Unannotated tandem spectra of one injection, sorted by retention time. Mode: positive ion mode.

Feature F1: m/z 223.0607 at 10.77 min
     Mass intensity
 105.0322        38
 117.0683         2
 145.0628         8
 164.9554         5
 181.0981         2
 196.9628         1
 205.0983         4
 205.1560         1
 207.0293        42
 209.0085        26
 210.9871         2
 223.0605       100

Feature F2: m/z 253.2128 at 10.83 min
     Mass intensity
 151.1303         8
 192.9339        12
 195.0444        14
 197.1452         6
 207.1750        12
 210.9368        17
 217.2034        33
 225.1727         4
 235.1205       100
 235.9297         3

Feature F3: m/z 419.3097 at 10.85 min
     Mass intensity
  85.1199        10
 127.1455        37
 149.0063        13
 167.0914         7
 270.0170         3
 274.0976         5
 275.1075       100
 293.0836        43
 297.1767        12
 337.0366         3
 359.1098         6
 360.0153         5
 361.1523        10
 366.3480         3
 374.3316         6
 375.1591         5
 383.2773         4
 387.2148         6
 401.2114        34
 402.2694        12
 403.1725         3
 410.8763        33

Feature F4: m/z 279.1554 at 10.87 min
     Mass intensity
 123.1599         4
 149.0993        19
 161.1024         4
 167.1107        13
 175.1064         5
 177.1344         7
 179.1626         3
 181.2319         4
 201.1575         3
 203.1696         3
 205.0502       100
 222.2591         9
 223.1359        14
 233.1742         4
 235.7687         3
 236.9793         4
 237.8829         5
 243.2177        12
 247.0583         5
 251.0353         8
 261.1484        70
 262.1441         5

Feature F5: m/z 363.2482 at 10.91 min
     Mass intensity
  99.0970        30
 148.9864        26
 195.1115         6
 246.1440         6
 247.0517       100
 265.1729        36
 278.1822         6
 303.0349        11
 305.2410         3
 317.2708        25
 320.9784         4
 321.9549         4
 331.1628         4
 335.1656         4
 345.2515        34
 346.2415         4

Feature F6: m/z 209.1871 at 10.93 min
     Mass intensity
  95.1214         3
 111.1378         4
 113.1416         4
 123.1408         6
 135.0567        12
 139.0771         4
 149.1429        21
 150.0900         6
 152.1202         7
 153.1207        32
 163.0946        16
 167.0605        13
 168.0520        11
 177.1710         8
 181.0912         7
 191.1472       100
 193.1314        14

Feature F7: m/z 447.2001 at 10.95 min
     Mass intensity
 165.0285         2
 241.0586         1
 297.1203         2
 353.1825        22
 391.1376        13
 407.7832         1
 447.1993       100

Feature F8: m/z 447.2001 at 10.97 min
     Mass intensity
 297.2023         3
 353.2194        61
 391.1734       100
 392.1601         3

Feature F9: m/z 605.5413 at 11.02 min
     Mass intensity
  93.0686         6
  95.0842        37
  97.0998        22
 107.0840         6
 109.0996        29
 111.1152        13
 121.0994        18
 123.1150        15
 125.1301         3
 127.1099         1
 135.1147        17
 137.1302         4
 139.1094         2
 149.1302         9
 151.1458         5
 153.1249         2
 163.1459         2
 165.1613         4
 209.0922         1
 247.2383         7
 249.2540         2
 265.2484        18
 267.2640         7
 605.5405       100

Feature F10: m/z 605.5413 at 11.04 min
     Mass intensity
 167.1999        12
 265.3073        65
 315.2428         8
 317.1523        15
 321.2277        12
 323.8732         9
 327.1463         8
 347.3442         8
 383.2741         7
 392.4239         8
 436.2640        10
 488.7539        12
 494.4008         8
 507.3353         9
 516.4730         8
 520.0931        22
 521.1283        12
 532.1371        24
 536.8387         8
 542.2045        11
 543.2967        10
 543.9323        14
 545.1679        23
 547.1934        52
 547.9313         9
 559.7319         9
 561.9463        30
 569.1567        10
 570.3337        21
 573.6205        17
 575.1102        10
 577.1835        14
 579.1915        13
 587.4536       100
 588.3430        67
 597.1498        47

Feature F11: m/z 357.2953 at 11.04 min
     Mass intensity
  91.0530        13
 105.0322        28
 115.0374        19
 119.0841         3
 227.9220        42
 237.9177        12
 240.2282        10
 265.9377         4
 267.9640        26
 276.8119         7
 279.9546         3
 286.8072         5
 287.0034         5
 298.8432         5
 301.1156         4
 316.8536       100
 317.8595         4
 326.8486        21

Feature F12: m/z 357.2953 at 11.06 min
     Mass intensity
 113.1412        10
 114.9627        34
 132.9537        16
 215.1031         5
 227.1021        19
 235.0368         4
 237.0297         6
 239.1260         6
 240.2162        14
 245.1136       100
 253.1444         3
 263.0456        20
 269.0685         5
 283.0262         4
 301.1438         7
 311.2961         7
 312.2122         4
 313.1433         4
 314.9272         4
 322.1192         3
 325.2330         4
 339.0997        51
 340.1060         6
 341.0563        32

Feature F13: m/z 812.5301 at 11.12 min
     Mass intensity
 207.9027        98
 454.2802         9
 528.3036         4
 605.6487       100
 627.6334        94
 645.5721         4
 714.6505        59
 723.8538         5
 725.5093        93
 789.8129         3
 794.3650         5

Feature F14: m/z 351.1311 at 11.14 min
     Mass intensity
 121.0126         4
 187.1898         5
 193.0925         5
 198.9634         5
 207.0200         6
 222.9995         7
 235.1096        12
 247.2805         5
 251.0112         4
 252.7821         5
 267.2414        10
 273.1643         4
 277.1730        12
 288.0222         7
 290.0331         5
 291.0704         8
 292.9688         4
 295.1496         7
 305.2130       100
 308.6742         9
 309.3727         7
 315.2440        10
 319.1349         4
 321.3407         4
 333.2417        80
 334.3150        13
 342.9157         6

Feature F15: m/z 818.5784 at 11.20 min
     Mass intensity
 633.5893       100
 644.7055         3
 678.2559         4
 720.6110         6
 725.3158         4
 729.3888         8
 731.7563         5
 733.3422         3
 783.3981         8
 800.4344         5
 801.5596        63

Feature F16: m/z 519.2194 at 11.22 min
     Mass intensity
 233.1261         5
 369.2283        10
 451.2637        36
 461.3826         7
 463.2589       100
 474.9300         4
 501.3071         8
 502.1703         7
 503.1548         4
 510.7300         3

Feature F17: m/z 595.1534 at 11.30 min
     Mass intensity
 403.1936         4
 407.0702         5
 481.2571         4
 509.1911         6
 537.3362         4
 539.2062       100
 540.0146         4
 565.1599        20
 577.2535         6
 578.2295         4

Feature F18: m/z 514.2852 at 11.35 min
     Mass intensity
 128.1624         4
 245.1236         4
 267.0212         3
 267.7616         3
 275.0084         3
 282.0883         7
 313.3070         3
 327.1788         4
 339.2735         6
 366.2083         3
 370.9546        11
 385.3471         6
 386.3475         4
 389.3414         3
 394.1421         4
 396.2822         7
 409.4446         5
 415.2236        10
 419.2832         4
 429.1981         6
 454.0174        11
 455.0160         8
 456.2825         9
 468.5297         5
 469.9779         4
 471.0294         8
 482.1501         3
 483.9160         4
 496.3633        54
 497.2583       100
 499.0776         4
 505.8988         6

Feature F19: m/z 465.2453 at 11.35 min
     Mass intensity
  96.9557         9
 109.0997         8
 186.9060         8
 212.0902         7
 259.0121         8
 287.9682         8
 294.1529         7
 331.1259        91
 354.1422         8
 360.1190         8
 377.0851        50
 385.0270         9
 387.1861        67
 409.1144        12
 433.1476       100

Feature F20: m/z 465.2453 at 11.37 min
     Mass intensity
 172.1863         9
 259.1046        21
 280.3318         5
 319.2119         7
 331.1127         4
 335.3567        13
 347.3609        10
 353.0024         8
 361.2326         6
 373.0449         8
 377.0361         5
 380.1730        14
 383.2882         5
 387.1702        94
 388.0053         6
 391.1389        13
 402.1208         4
 403.4485         7
 405.0313        19
 407.3081        15
 408.1522         5
 409.1115        52
 409.9333         7
 419.4587         8
 420.3341        12
 421.1401        37
 422.3672        11
 423.1523        15
 424.1602        48
 430.3048        11
 433.2021       100
 437.2620         5
 447.2473        89
 448.2572        59
 449.2854         9
 456.9275        13

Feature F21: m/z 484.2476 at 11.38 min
     Mass intensity
  99.0790         4
 153.0887         4
 155.1045         8
 225.1087       100
 395.2005        27

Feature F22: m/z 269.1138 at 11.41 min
     Mass intensity
  95.0844         1
 109.0997         2
 121.0997         1
 123.1151         2
 128.9516         1
 179.0326         2
 181.0309         2
 191.0213         1
 211.9091         2
 227.9222         2
 228.9251         1
 229.9201        32
 233.1864         1
 239.9154         9
 251.1965         4
 269.1129       100

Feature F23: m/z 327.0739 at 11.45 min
     Mass intensity
 105.0615        13
 133.0611         4
 174.9729        10
 205.1086         3
 206.1662         4
 207.0215        73
 211.0603         3
 217.2169         3
 221.1192         9
 223.1116         3
 231.2401         5
 239.1017         7
 249.0173         7
 250.9788       100
 253.2568        11
 267.0600        13
 269.1906         4
 271.0742         6
 281.1693         9
 282.1316         4
 295.3095         3
 299.1555         8
 309.2052        33

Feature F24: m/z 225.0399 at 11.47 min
     Mass intensity
  95.0842         4
 105.0321       100
 105.0684        31
 109.0997         6
 123.1149         3
 147.0417        10
 165.0520         6
 166.9547         9
 179.1767         5
 197.0930         6
 207.1462         3
 207.1708         7
 209.0254         4

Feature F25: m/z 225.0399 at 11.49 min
     Mass intensity
  81.0969         4
 104.9787        74
 123.0519         3
 125.1534         4
 136.8361         4
 141.0614         4
 151.1351         5
 155.1869         3
 166.9868         4
 169.0333         7
 179.0785        16
 180.9996         3
 183.0708         3
 183.9838         4
 189.2059        11
 207.0915       100
 208.9785        23

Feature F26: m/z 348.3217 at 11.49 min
     Mass intensity
  91.0530         1
 117.0682         3
 135.0784        26
 136.0598         4
 212.2340        13
 214.2495         3
 256.2587         1
 348.3207       100

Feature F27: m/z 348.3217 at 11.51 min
     Mass intensity
 113.0948        19
 119.1013         9
 135.1232        51
 136.0581        32
 180.0827         9
 204.1959        17
 205.1961         8
 214.2401        53
 215.1751        16
 220.9174        10
 226.1835         8
 229.0103        18
 230.0151        22
 240.2483        18
 244.1876         9
 261.1012         7
 267.0735        10
 271.1776        18
 274.2837        15
 275.2728         7
 285.0890        12
 288.0587        46
 290.2421        28
 291.0200        32
 302.1794        17
 303.3203        10
 307.0621        27
 312.1452         9
 313.0805        20
 316.2655        12
 320.1983         9
 320.9849        13
 330.2290       100
 331.1928        57
 333.1605         9
 340.2602        15

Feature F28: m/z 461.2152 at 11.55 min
     Mass intensity
 349.0407         4
 353.1907        79
 403.0846         4
 405.1895       100
 406.1510         4
 443.1749        12
 444.4119         3

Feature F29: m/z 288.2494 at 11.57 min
     Mass intensity
 106.0848       100
 178.0681         9
 227.1971        40
 270.2389         4
 288.2489        18

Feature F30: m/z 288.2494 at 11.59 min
     Mass intensity
  88.0685        12
 106.0752       100
 178.0833         5
 227.1651        36
 270.1736        22
 271.1987         6

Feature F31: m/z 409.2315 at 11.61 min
     Mass intensity
 175.1500         4
 187.0598        39
 227.1720         4
 317.2783         4
 345.2166         8
 348.8752         4
 351.0652         4
 353.1587         4
 363.1786        34
 364.3372         4
 372.9964         6
 376.4273         4
 391.2485       100
 392.3235        16
 400.3936         4

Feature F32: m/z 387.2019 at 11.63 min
     Mass intensity
 163.0583         8
 207.0596         9
 210.2300         3
 221.0378         4
 222.1531         7
 268.1973         4
 285.0878         4
 306.1903         4
 311.9567         7
 324.0747         3
 325.2103        16
 329.1831         5
 332.2828        22
 342.1790         6
 343.1227        30
 344.0461         8
 356.3511         7
 358.6956         4
 370.3201        28
 371.2090       100
 371.8301         4
 372.9995         4

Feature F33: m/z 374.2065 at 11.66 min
     Mass intensity
 254.2027         4
 329.0964       100
 330.1439         3
 356.1406        11
 357.1912        13

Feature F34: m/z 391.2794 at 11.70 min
     Mass intensity
 113.1058        28
 148.9486        92
 167.0158        17
 260.2383         4
 261.0872        29
 279.1266       100
 373.2580         7

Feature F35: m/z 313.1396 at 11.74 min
     Mass intensity
  91.0649        16
 148.9524        16
 183.0401         7
 201.0296         4
 204.9958       100
 207.1049         7
 239.1444        19
 253.1899         7
 256.9757         8
 267.1946         7
 271.2902         8
 285.2772         5
 295.2606        39

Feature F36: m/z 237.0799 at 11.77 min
     Mass intensity
 116.9664        85
 134.9766        11
 195.0330       100
 227.9219         4
 237.0793         6

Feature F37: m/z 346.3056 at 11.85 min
     Mass intensity
 105.0081         1
 119.1078         1
 136.1731         1
 164.1245         2
 183.1844         5
 189.0485         1
 192.0564         1
 207.1591         1
 215.1170         1
 227.2547        13
 234.2430         1
 235.1209         1
 239.1263         1
 252.1341         1
 253.1992         1
 258.1213         1
 261.0466         1
 261.8754         1
 265.0633         1
 268.1123         1
 277.1361         2
 281.7080         1
 283.1076         1
 286.1423         2
 286.9453         1
 289.2929         1
 290.1866         1
 302.0670         2
 304.3752         4
 305.0229         1
 311.1998         3
 316.2891         1
 328.3463        19
 329.2469         8
 330.0753         1
 346.3073       100

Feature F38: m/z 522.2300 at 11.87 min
     Mass intensity
 337.3065        16
 381.7116         4
 437.0011         6
 449.2207       100
 462.1306         5
 462.9003         5
 464.1060         8
 466.0446        14
 477.7788         8
 478.4473         3
 480.5351         4
 491.2510         3
 495.5374         4
 504.3272        28
 505.1461        98
 513.7675         7
 514.4557         5

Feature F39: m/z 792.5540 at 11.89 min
     Mass intensity
 229.1401         4
 233.1781         4
 371.2592         5
 484.3126         4
 528.6073         4
 569.9944         3
 605.6511        12
 606.8269        36
 607.5212       100
 608.1965         8
 652.1085         3
 663.0233         3
 705.4771        18
 731.2061         4
 732.5309         4
 734.6420         9
 748.3375         3
 761.3148         4
 769.5381         5
 774.3344        20
 775.5298        42

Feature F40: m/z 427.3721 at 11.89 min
     Mass intensity
  91.0993         3
 101.0583        79
 105.0325         5
 111.0425       100
 129.0526        37
 136.0593         5
 147.0625         4
 159.0777         6
 175.0133         4
 175.9685         3
 318.8499         4
 323.1201         3

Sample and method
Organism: Homo sapiens
Mass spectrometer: LTQ Orbitrap Velos
Study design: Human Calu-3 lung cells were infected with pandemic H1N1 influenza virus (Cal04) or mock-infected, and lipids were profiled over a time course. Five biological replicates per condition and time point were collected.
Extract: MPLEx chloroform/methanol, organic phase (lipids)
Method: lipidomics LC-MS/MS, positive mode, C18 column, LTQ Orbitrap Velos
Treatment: pandemic H1N1 influenza virus (Cal04)
Time: 48 h
Strain: Calu-3
Material: cultured lung cells, lipid extract
Study: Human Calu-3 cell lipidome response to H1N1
